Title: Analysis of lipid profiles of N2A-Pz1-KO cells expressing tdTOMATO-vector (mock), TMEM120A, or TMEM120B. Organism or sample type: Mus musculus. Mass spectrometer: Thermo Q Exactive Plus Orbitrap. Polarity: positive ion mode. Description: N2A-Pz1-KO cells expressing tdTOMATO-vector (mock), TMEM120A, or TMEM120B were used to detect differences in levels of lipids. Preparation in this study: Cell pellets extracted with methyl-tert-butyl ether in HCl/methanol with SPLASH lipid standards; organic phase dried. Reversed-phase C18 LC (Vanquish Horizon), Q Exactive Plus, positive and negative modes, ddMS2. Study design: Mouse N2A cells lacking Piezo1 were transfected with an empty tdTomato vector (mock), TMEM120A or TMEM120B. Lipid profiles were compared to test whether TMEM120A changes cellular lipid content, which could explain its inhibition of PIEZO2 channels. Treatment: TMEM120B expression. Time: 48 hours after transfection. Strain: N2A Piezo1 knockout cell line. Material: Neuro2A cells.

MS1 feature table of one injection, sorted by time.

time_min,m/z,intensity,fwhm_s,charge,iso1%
14.97,534.5604,5.1e5,11,1,39
14.97,610.6600,4.1e5,10,1,45
14.97,587.5840,4.1e5,9,-,-
14.97,854.6621,3.2e5,9,-,-
14.97,634.6388,1.5e5,11,-,-
14.97,907.7544,1.3e5,6,-,-
14.97,1126.1742,1.3e5,6,-,-
14.98,738.7521,2.9e5,11,-,-
14.98,623.6554,1.8e5,9,-,-
14.98,669.7328,8.5e4,6,-,-
14.98,751.7641,5.1e5,12,-,-
14.98,849.7033,2.0e5,13,-,-
14.98,796.6649,1.3e5,10,-,-
14.98,857.6825,1.2e5,12,-,-
14.99,843.7302,3.2e5,15,1,59
14.99,551.5393,1.4e5,12,-,-
14.99,860.6755,1.2e5,6,-,-
14.99,797.7697,9.1e4,5,-,-
15.00,544.4931,9.2e4,8,-,-
15.01,693.7221,6.6e5,12,1,50
15.01,460.3627,4.2e5,454,-,-
15.01,680.6176,2.8e5,12,-,-
15.01,752.7673,2.6e5,12,-,-
15.01,595.5654,1.8e5,9,-,-
15.01,1125.1710,1.5e5,7,-,-
15.01,695.7014,1.1e5,11,-,-
15.01,714.6958,1.0e5,9,-,-
15.01,527.5029,8.9e4,3,-,-
15.02,633.6364,7.0e5,10,-,-
15.02,737.7484,5.2e5,12,-,-
15.02,672.6255,3.4e5,11,1,55
15.02,613.5760,2.4e5,10,-,-
15.02,675.6107,1.9e5,13,-,-
15.02,818.6971,1.8e5,10,-,-
15.02,568.6125,1.6e5,11,-,-
15.02,772.6656,1.3e5,12,-,-
15.02,850.7051,1.1e5,9,-,-
15.02,1071.5825,1.0e5,13,-,-
15.03,679.7063,7.1e5,11,1,44
15.03,728.6757,3.3e5,10,1,43
15.03,612.5916,3.2e5,13,1,47
15.03,601.5183,1.9e5,25,1,41
15.03,558.5088,1.3e5,16,-,-
15.03,932.7663,1.2e5,12,1,67
15.03,797.6686,8.3e4,5,-,-
15.04,702.6597,6.3e5,11,1,49
15.04,586.5762,3.3e5,16,-,-
15.04,637.6597,3.2e5,10,-,-
15.04,651.6112,1.6e5,13,-,-
15.04,650.0045,1.2e5,429,-,-
15.04,667.6217,1.1e5,5,-,-
15.04,403.2320,1.1e5,38,-,-
15.04,681.6210,1.0e5,11,-,-
15.04,791.5615,9.8e4,15,-,-
15.04,718.6333,8.3e4,9,-,-
15.04,804.7213,8.0e4,4,-,-
15.04,657.6212,4.8e5,10,-,-
15.04,540.4771,3.1e5,9,1,43
15.04,658.6344,2.8e5,9,-,-
15.04,786.6811,2.7e5,12,1,47
15.04,719.7378,2.2e5,11,1,56
15.04,632.5608,2.2e5,6,1,57
15.04,844.7135,2.0e5,12,-,-
15.04,707.6150,1.6e5,12,-,-
15.04,700.6804,1.6e5,12,-,-
15.04,706.7254,1.3e5,10,-,-
15.04,663.6753,1.2e5,10,-,-
15.04,819.7024,1.1e5,13,-,-
15.04,661.5732,1.0e5,9,-,-
15.04,409.2367,9.4e4,149,-,-
15.05,674.6076,3.7e5,15,-,-
15.05,635.5577,2.4e5,9,-,-
15.05,712.6805,1.5e5,15,-,-
15.05,609.4846,1.3e5,7,-,-
15.05,1148.1609,1.3e5,8,-,-
15.05,880.6775,1.3e5,13,1,75
15.05,568.5646,1.1e5,7,-,-
15.05,973.8296,8.4e4,3,-,-
15.06,676.6589,3.3e5,12,1,48
15.06,634.6505,1.3e5,12,1,58
15.06,739.7548,8.5e4,5,-,-
15.07,845.7166,1.3e5,15,-,-
15.07,782.5667,1.0e5,39,-,-
15.07,733.6306,8.5e4,5,-,-
15.08,647.5578,2.6e5,12,-,-
15.08,705.7220,2.3e5,10,-,-
15.08,625.5763,1.9e5,12,-,-
15.08,1149.1640,1.1e5,7,-,-
15.08,730.6547,9.7e4,9,-,-
15.09,664.6594,2.3e5,10,-,-
15.09,738.6961,9.1e4,6,-,-
15.09,630.6293,8.5e4,8,-,-
15.10,339.3446,3.8e5,458,-,-
15.10,551.5507,1.4e5,10,-,-
15.10,726.6959,1.4e5,11,-,-
15.10,606.5361,1.5e5,9,-,-
15.10,676.6233,1.5e5,12,-,-
15.10,671.6731,1.3e5,12,-,-
15.10,593.5767,1.1e5,7,-,-
15.11,656.5815,6.6e5,9,1,38
15.11,673.5732,2.5e5,11,1,52
15.11,648.5614,1.3e5,8,-,-
15.11,638.6072,1.1e5,12,-,-
15.11,838.7123,1.1e5,15,-,-
15.11,699.5894,9.3e4,13,-,-
15.11,744.6701,9.0e4,11,-,-
15.11,791.6712,8.6e4,7,-,-
15.12,620.5758,3.8e5,10,1,48
15.12,367.3201,2.3e5,12,-,-
15.12,665.6630,1.0e5,10,-,-
15.12,562.5189,8.1e4,3,-,-
15.13,924.7408,3.9e5,18,1,73
15.13,628.6135,3.8e5,10,-,-
15.13,860.7093,2.5e5,12,-,-
15.13,670.6698,2.3e5,11,-,-
15.13,650.6227,2.1e5,8,1,67
15.13,684.6858,9.2e4,8,-,-
15.14,886.7249,5.4e5,15,-,-
15.14,574.5915,2.4e5,11,1,53
15.14,967.8187,1.2e5,11,1,70
15.14,464.3730,8.5e4,9,-,-
15.14,550.6281,8.4e4,8,-,-
15.14,688.6228,8.3e4,6,-,-
15.14,1004.7880,8.0e4,8,-,-
15.15,631.5630,5.9e5,11,-,-
15.15,696.6853,2.2e5,11,1,54
15.15,790.6684,1.4e5,12,-,-
15.15,651.5917,1.3e5,10,-,-
15.15,617.5861,1.2e5,13,-,-
15.15,854.6976,1.1e5,21,-,-
15.15,624.6752,8.3e4,10,-,-
15.16,682.6335,3.0e5,17,1,50
15.16,682.5970,1.8e5,9,1,46
15.16,564.9882,1.4e5,439,-,-
15.16,861.7125,1.3e5,12,-,-
15.16,664.6018,1.3e5,10,-,-
15.16,754.6902,1.1e5,24,-,-
15.17,621.9732,1.7e5,457,-,-
15.17,603.6017,1.2e5,8,-,-
15.17,986.7777,8.2e4,10,-,-
15.17,595.9411,8.1e4,2,-,-
15.17,887.7283,3.0e5,15,1,35
15.17,644.6192,1.4e5,9,1,45
15.17,624.6285,1.3e5,12,-,-
15.17,618.5449,1.1e5,15,-,-
15.17,882.7741,8.6e4,8,-,-
15.18,720.6492,2.1e5,10,-,-
15.18,1099.6142,1.8e5,10,1,66
15.18,912.7408,1.5e5,14,1,64
15.19,798.6807,4.8e5,10,1,47
15.19,653.6264,4.3e5,12,-,-
15.19,544.5084,1.4e5,10,-,-
15.19,1011.7679,1.2e5,10,-,-
15.20,597.5811,2.1e5,12,-,-
15.20,710.7012,9.7e4,12,-,-
15.20,949.7431,9.0e4,16,-,-
15.21,614.6073,2.6e5,15,-,-
15.21,721.6528,1.1e5,10,-,-
15.22,859.7334,8.1e5,15,-,-
15.22,668.5816,6.9e5,11,1,48
15.22,1010.7642,2.0e5,9,-,-
15.22,709.7443,1.1e5,7,-,-
15.22,579.5710,9.4e4,9,-,-
15.22,856.6993,8.0e4,5,-,-
15.23,707.7377,6.9e5,10,-,-
15.23,824.6964,5.0e5,10,1,60
15.23,562.5918,4.3e5,10,1,43
15.23,665.6909,2.3e5,10,1,48
15.23,641.6266,1.0e5,13,-,-
15.23,860.6385,8.1e4,9,-,-
15.23,727.5649,1.3e5,10,1,52
15.23,623.5967,1.2e5,10,-,-
15.23,615.6107,1.2e5,16,-,-
15.23,731.6946,8.8e4,9,-,-
15.24,744.5914,8.0e5,10,-,-
15.24,721.7535,6.5e5,11,-,-
15.24,678.6748,3.0e5,10,1,52
15.24,563.9152,2.1e5,436,-,-
15.24,923.7271,2.0e5,31,-,-
15.24,694.7536,9.8e4,9,-,-
15.24,814.6700,9.4e4,15,-,-
15.25,708.7412,3.5e5,10,-,-
15.25,640.6229,2.2e5,16,-,-
15.25,642.6142,1.7e5,10,1,55
15.25,759.6052,1.1e5,12,-,-
15.25,636.6646,9.0e4,9,-,-
15.26,814.7121,1.7e5,10,1,39
15.26,730.6914,1.6e5,10,-,-
15.26,593.6336,1.5e5,10,1,41
15.26,884.7453,1.3e5,13,1,75
15.26,818.7007,1.2e5,12,-,-
15.27,722.7569,3.3e5,10,1,25
15.27,850.7120,1.8e5,10,1,55
15.27,756.7069,1.7e5,11,1,73
15.27,703.6419,1.2e5,10,-,-
15.27,894.7746,1.1e5,12,-,-
15.27,798.6385,8.7e4,11,-,-
15.28,370.3543,7.6e5,15,1,17
15.28,745.5949,4.1e5,10,-,-
15.28,572.5244,1.8e5,12,1,34
15.28,743.7309,1.1e5,11,-,-
15.28,708.6492,1.1e5,10,1,55
15.28,908.7903,9.4e4,13,-,-
15.28,661.6432,7.9e4,8,-,-
15.29,686.6655,3.8e5,10,1,47
15.29,840.7279,2.4e5,12,1,50
15.29,661.5952,1.2e5,9,-,-
15.29,678.6387,1.2e5,13,-,-
15.29,877.7338,1.1e5,16,-,-
15.29,653.6072,1.0e5,9,-,-
15.29,541.4804,9.0e4,7,-,-
15.30,922.7239,3.2e5,32,-,-
15.30,970.8388,8.5e4,10,-,-
15.30,867.7820,8.2e4,15,-,-
15.30,397.3671,7.9e4,9,-,-
15.30,632.5602,6.2e5,10,-,-
15.30,635.5967,4.2e5,17,1,42
15.30,663.5887,3.7e5,10,-,-
15.30,728.7117,3.4e5,10,1,53
15.30,641.6070,2.9e5,9,-,-
15.30,675.5888,2.2e5,11,1,49
15.30,754.7270,1.3e5,10,-,-
15.30,740.7118,1.1e5,21,1,65
15.30,866.7440,1.1e5,15,-,-
15.31,583.5081,4.6e5,10,1,49
15.31,685.6525,3.2e5,12,-,-
15.31,367.3354,1.5e5,24,-,-
15.31,716.6541,1.2e5,9,1,56
15.32,702.6384,2.5e5,11,-,-
15.32,660.5921,2.3e5,11,-,-
15.32,742.7277,2.1e5,11,-,-
15.32,639.6189,1.4e5,10,-,-
15.32,969.8347,1.3e5,11,-,-
15.32,698.7012,1.2e5,9,-,-
15.32,948.7400,1.2e5,25,-,-
15.32,646.5764,1.0e5,19,-,-
15.32,819.7039,9.0e4,13,-,-
15.33,369.3360,2.9e5,11,1,24
15.33,633.5641,2.7e5,10,1,26
15.33,685.6165,1.8e5,12,-,-
15.33,866.7792,1.4e5,16,-,-
15.33,637.5159,1.4e5,9,1,46
15.33,840.7637,1.0e5,20,-,-
15.34,570.5450,4.7e5,10,1,38
15.35,633.5785,5.9e5,12,1,49
15.35,553.5186,1.0e5,9,-,-
15.36,684.6128,4.0e5,12,-,-
15.36,712.6810,8.6e4,14,-,-
15.36,701.6043,3.0e5,12,1,53
15.36,679.6222,9.6e4,9,-,-
15.36,395.3513,9.3e4,11,-,-
15.37,619.6016,3.9e5,11,1,48
15.37,724.7164,1.5e5,12,1,54
15.37,749.7844,1.0e5,8,-,-
15.37,915.7595,9.8e4,17,-,-
15.37,892.7952,8.9e4,15,-,-
15.37,603.6046,8.3e4,9,-,-
15.38,684.6491,7.0e5,12,-,-
15.38,596.5606,4.0e5,10,1,42
15.38,659.5940,3.4e5,11,-,-
15.38,772.7013,1.8e5,12,1,51
15.38,727.6200,1.4e5,10,1,44
15.38,579.5818,8.6e4,9,-,-
15.39,710.6284,1.4e5,11,1,49
15.40,952.7721,1.9e5,15,1,56
15.40,798.7170,1.2e5,14,1,68
15.41,860.7470,4.4e5,15,-,-
15.41,716.6694,2.1e5,11,-,-
15.41,862.7528,9.1e4,17,-,-
15.41,738.7327,8.2e4,11,-,-
15.42,896.7906,1.4e5,12,-,-
15.42,680.6542,3.6e5,10,-,-
15.42,910.8062,1.2e5,11,-,-
15.42,625.6123,1.0e5,12,-,-
15.42,724.6702,9.7e4,9,-,-
15.43,826.7121,6.8e5,10,1,52
15.43,861.7505,2.6e5,15,-,-
15.43,728.6541,1.0e5,9,-,-
15.43,748.6803,1.0e5,14,1,51
15.44,886.7615,2.6e5,19,-,-
15.44,591.9465,2.1e5,448,-,-
15.44,710.6647,1.9e5,11,-,-
15.44,914.7564,1.8e5,13,-,-
15.44,717.6728,1.4e5,11,-,-
15.44,672.6505,1.0e5,9,-,-
15.44,714.6379,1.0e5,7,-,-
15.44,897.7938,9.6e4,12,-,-
15.45,590.6232,2.3e5,10,1,52
15.45,681.6577,2.0e5,10,-,-
15.45,622.5762,1.6e5,11,1,46
15.45,644.5605,1.3e5,11,1,50
15.45,857.6831,1.1e5,10,-,-
15.46,642.6386,1.5e5,15,1,45
15.46,923.8093,1.3e5,9,-,-
15.47,697.6166,1.9e5,10,-,-
15.48,758.7224,1.2e5,10,-,-
15.48,842.7435,1.2e5,13,1,55
15.48,711.6682,1.1e5,12,-,-
15.48,397.3824,8.5e4,9,-,-
15.49,922.8059,1.9e5,9,-,-
15.49,903.7599,4.6e5,16,-,-
15.49,696.6132,3.9e5,10,-,-
15.49,887.7648,1.4e5,17,-,-
15.49,600.5557,1.4e5,13,1,39
15.49,812.7335,9.6e4,10,-,-
15.49,895.8142,8.6e4,16,-,-
15.50,784.7015,4.0e5,10,1,51
15.50,936.8215,1.6e5,11,1,71
15.50,868.7597,1.5e5,14,1,60
15.50,668.6543,1.2e5,16,1,48
15.50,616.6383,9.7e4,8,-,-
15.51,878.7432,4.7e5,10,1,56
15.51,868.7954,1.5e5,15,1,67
15.51,951.7575,9.1e4,18,-,-
15.51,496.5083,8.4e4,9,-,-
15.52,726.6967,1.9e5,7,1,66
15.53,768.7430,1.1e5,8,-,-
15.54,703.6200,4.4e5,10,-,-
15.54,894.8109,1.4e5,16,-,-
15.55,810.7172,2.5e5,11,1,57
15.55,784.7382,1.0e5,10,-,-
15.55,712.6441,4.5e5,11,1,47
15.55,663.6279,3.9e5,10,1,44
15.55,714.6964,1.4e5,10,1,53
15.55,681.6385,8.5e4,10,-,-
15.55,735.6278,8.1e4,12,-,-
15.56,522.5240,2.3e5,9,1,34
15.56,704.6234,2.2e5,9,-,-
15.56,383.3302,1.6e5,34,-,-
15.56,756.7430,1.5e5,11,1,55
15.56,669.6384,1.1e5,10,-,-
15.56,752.7482,9.1e4,13,1,50
15.57,665.6436,6.5e5,11,1,44
15.57,842.7072,2.2e5,11,-,-
15.57,730.6389,1.6e5,10,-,-
15.57,425.3983,1.5e5,10,-,-
15.57,770.7593,1.0e5,9,1,53
15.58,621.6171,5.4e5,12,1,47
15.58,738.6596,4.2e5,10,1,46
15.58,684.6868,1.8e5,10,-,-
15.58,904.7622,1.7e5,18,-,-
15.58,689.6433,1.6e5,11,-,-
15.58,950.7539,1.5e5,19,-,-
15.59,661.6097,4.0e5,13,1,44
15.59,691.6202,2.1e5,10,1,47
15.59,981.8064,1.5e5,17,-,-
15.59,397.3671,1.1e5,14,-,-
15.59,690.6169,1.1e5,10,-,-
15.60,750.6960,5.4e5,11,1,56
15.60,729.6355,3.3e5,9,-,-
15.60,822.7111,2.3e5,9,1,58
15.60,647.6325,1.5e5,12,-,-
15.60,843.7110,1.1e5,11,-,-
15.60,976.7697,1.1e5,19,1,60
15.60,827.7511,8.2e4,15,-,-
15.60,772.6488,8.1e4,11,-,-
15.61,528.5345,1.2e5,10,-,-
15.61,801.7362,1.0e5,16,-,-
15.61,942.7879,8.8e4,22,-,-
15.62,972.7696,1.3e5,15,-,-
15.62,764.6017,1.0e5,12,1,40
15.62,690.6462,9.3e4,10,-,-
15.63,800.7330,2.1e5,15,-,-
15.63,687.6254,2.1e5,12,1,40
15.63,548.5395,1.3e5,11,-,-
15.64,554.5501,2.1e5,10,1,45
15.64,826.6696,1.2e5,10,1,67
15.64,761.6624,8.9e4,10,-,-
15.64,775.6784,8.4e4,10,-,-
15.65,598.5762,7.0e5,11,1,41
15.65,692.5878,1.5e5,9,-,-
15.65,510.5240,8.2e4,10,-,-
15.66,980.8033,2.4e5,19,-,-
15.66,868.7197,2.0e5,11,1,59
15.66,826.7478,1.3e5,16,-,-
15.67,854.7433,4.9e5,10,1,55
15.67,712.6804,1.7e5,13,1,55
15.67,760.6590,1.4e5,10,-,-
15.67,774.6748,1.3e5,11,-,-
15.67,718.6125,1.0e5,9,-,-
15.67,684.6753,8.1e4,9,-,-
15.68,896.7481,6.8e5,11,1,65
15.68,764.6751,2.4e5,12,1,58
15.68,726.6611,9.7e4,13,1,63
15.68,854.7015,8.6e4,11,1,77
15.68,828.6487,6.0e5,11,1,62
15.68,624.5917,2.8e5,10,1,37
15.68,963.7265,1.2e5,10,1,79
15.68,753.6790,8.5e4,10,-,-
15.69,981.7571,3.4e5,10,1,38
15.69,708.6854,1.5e5,11,1,61
15.70,881.7622,3.8e5,10,-,-
15.70,938.8370,8.0e4,11,-,-
15.71,580.5657,9.7e4,11,-,-
15.72,980.7537,5.0e5,10,-,-
15.72,520.5083,1.8e5,12,1,44
15.73,752.6754,1.8e5,11,-,-
15.73,885.7145,8.0e4,10,1,63
15.74,880.7588,6.3e5,10,-,-
15.74,964.8524,1.0e5,10,-,-
